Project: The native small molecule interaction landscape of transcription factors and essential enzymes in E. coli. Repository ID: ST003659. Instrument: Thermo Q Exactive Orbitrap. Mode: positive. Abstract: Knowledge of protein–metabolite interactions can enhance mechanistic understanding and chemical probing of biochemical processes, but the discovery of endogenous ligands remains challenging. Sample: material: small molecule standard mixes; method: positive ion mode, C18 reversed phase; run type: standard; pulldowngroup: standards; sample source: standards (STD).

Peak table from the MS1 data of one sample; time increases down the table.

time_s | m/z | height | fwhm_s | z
33 | 235.992 | 2.1e5 | 4 | -
33 | 422.924 | 2.0e5 | 4 | -
33 | 203.951 | 1.9e5 | 6 | -
33 | 210.982 | 1.9e5 | 5 | -
33 | 309.907 | 1.9e5 | 7 | -
33 | 412.880 | 1.8e5 | 5 | -
33 | 191.066 | 1.8e5 | 6 | -
33 | 258.998 | 1.7e5 | 5 | -
33 | 580.859 | 1.7e5 | 8 | -
33 | 403.800 | 1.6e5 | 4 | -
33 | 396.806 | 1.4e5 | 10 | -
33 | 415.873 | 1.0e5 | 8 | -
34 | 388.949 | 3.3e5 | 9 | -
34 | 490.864 | 3.3e5 | 6 | -
34 | 262.953 | 3.1e5 | 6 | -
34 | 214.970 | 2.7e5 | 7 | -
34 | 210.085 | 2.6e5 | 8 | -
34 | 410.884 | 2.4e5 | 7 | -
34 | 306.907 | 2.4e5 | 9 | -
34 | 314.892 | 2.4e5 | 7 | -
34 | 417.902 | 2.2e5 | 9 | -
34 | 333.868 | 1.9e5 | 5 | -
34 | 416.943 | 1.9e5 | 8 | -
34 | 211.965 | 1.8e5 | 5 | -
34 | 267.939 | 1.8e5 | 10 | -
34 | 290.934 | 1.8e5 | 6 | -
34 | 305.915 | 1.6e5 | 5 | -
34 | 327.874 | 1.5e5 | 9 | -
34 | 186.009 | 1.5e5 | 10 | -
34 | 518.835 | 1.5e5 | 12 | -
34 | 421.843 | 1.3e5 | 4 | -
34 | 532.848 | 1.2e5 | 4 | -
34 | 334.867 | 1.2e5 | 7 | -
34 | 427.860 | 1.1e5 | 18 | -
34 | 163.922 | 1.1e5 | 8 | -
35 | 323.879 | 2.9e5 | 9 | -
35 | 296.909 | 2.9e5 | 6 | -
35 | 296.953 | 2.9e5 | 10 | -
35 | 186.940 | 2.9e5 | 10 | -
35 | 261.927 | 2.8e5 | 10 | -
